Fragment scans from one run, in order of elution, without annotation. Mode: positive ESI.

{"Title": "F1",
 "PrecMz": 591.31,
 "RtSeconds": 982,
 "msms": [[247.063, 596], [365.249, 346], [366.336, 400], [386.981, 359], [411.145, 276], [427.848, 271], [456.345, 356], [465.270, 474], [532.412, 403], [554.927, 413], [563.036, 1000], [568.702, 756], [572.662, 425], [573.366, 484]]}

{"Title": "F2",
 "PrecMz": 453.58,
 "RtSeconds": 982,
 "msms": [[243.872, 495], [245.249, 671], [325.995, 696], [350.159, 619], [363.861, 740], [382.247, 596], [391.309, 414], [394.472, 367], [407.237, 591], [412.990, 714], [417.333, 952], [425.339, 540], [435.275, 957], [439.520, 1000]]}

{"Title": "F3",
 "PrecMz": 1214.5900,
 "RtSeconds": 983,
 "msms": [[528.360, 87], [642.355, 597], [643.411, 1000], [644.385, 711], [645.430, 81], [1085.686, 497], [1086.591, 783], [1087.564, 199], [1168.397, 82], [1169.486, 315], [1170.535, 99], [1194.512, 142], [1195.488, 616], [1196.467, 160]]}

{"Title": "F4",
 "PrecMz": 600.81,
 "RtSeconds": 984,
 "msms": [[521.564, 42], [522.523, 68], [526.235, 114], [534.775, 148], [535.381, 1000], [536.411, 607], [537.637, 50], [591.045, 61]]}

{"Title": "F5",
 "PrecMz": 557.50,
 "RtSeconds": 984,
 "msms": [[233.152, 122], [286.913, 257], [355.157, 124], [399.419, 123], [440.697, 134], [442.178, 1000], [459.138, 168], [467.232, 136], [497.335, 149], [525.373, 217], [528.996, 389], [539.077, 171], [539.878, 140], [548.148, 242]]}

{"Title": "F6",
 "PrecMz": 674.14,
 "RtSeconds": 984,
 "msms": [[342.336, 210], [366.340, 213], [387.241, 251], [401.313, 251], [459.203, 259], [613.226, 275], [614.266, 308], [628.557, 237], [629.269, 513], [630.018, 242], [641.343, 1000], [652.161, 641], [655.308, 971], [656.258, 301]]}

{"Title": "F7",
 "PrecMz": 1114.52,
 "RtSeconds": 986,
 "msms": [[497.335, 89], [618.283, 55], [767.420, 105], [824.393, 180], [984.789, 101], [985.477, 1000]]}

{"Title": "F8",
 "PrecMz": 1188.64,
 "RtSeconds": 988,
 "msms": [[729.486, 320], [858.384, 380], [880.426, 190], [881.256, 367], [896.446, 303], [897.564, 774], [1057.806, 846], [1058.458, 1000], [1059.373, 774], [1061.456, 476], [1143.438, 241], [1144.306, 496], [1145.641, 469], [1169.896, 323]]}

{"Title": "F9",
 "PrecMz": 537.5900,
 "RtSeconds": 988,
 "msms": [[180.133, 97], [265.042, 49], [405.083, 158], [448.242, 99], [456.508, 47], [494.858, 42], [514.315, 70], [515.188, 113], [519.523, 57], [528.365, 1000]]}

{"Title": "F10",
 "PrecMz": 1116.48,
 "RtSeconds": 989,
 "msms": [[497.200, 56], [767.466, 57], [768.399, 90], [824.493, 66], [825.394, 108], [985.669, 322], [986.404, 1000], [987.529, 120]]}

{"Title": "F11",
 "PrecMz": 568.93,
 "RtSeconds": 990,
 "msms": [[355.117, 47], [423.892, 62], [490.430, 112], [504.455, 1000], [505.779, 51]]}

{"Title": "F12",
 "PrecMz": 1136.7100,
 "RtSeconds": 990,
 "msms": [[507.351, 70], [525.351, 68], [634.360, 133], [905.543, 88], [963.587, 87], [1009.014, 92], [1009.653, 1000], [1010.592, 491], [1118.541, 57]]}

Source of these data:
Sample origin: Okeania lorea
MS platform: LTQ Advantage Max spectrometer
Study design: Cyanobacterial samples identified as Okeania lorea were analysed by LC-MS/MS for GNPS molecular networking.
Method: LTQ Advantage Max
Data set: Cyanobacteria, Okeania lorea
MassIVE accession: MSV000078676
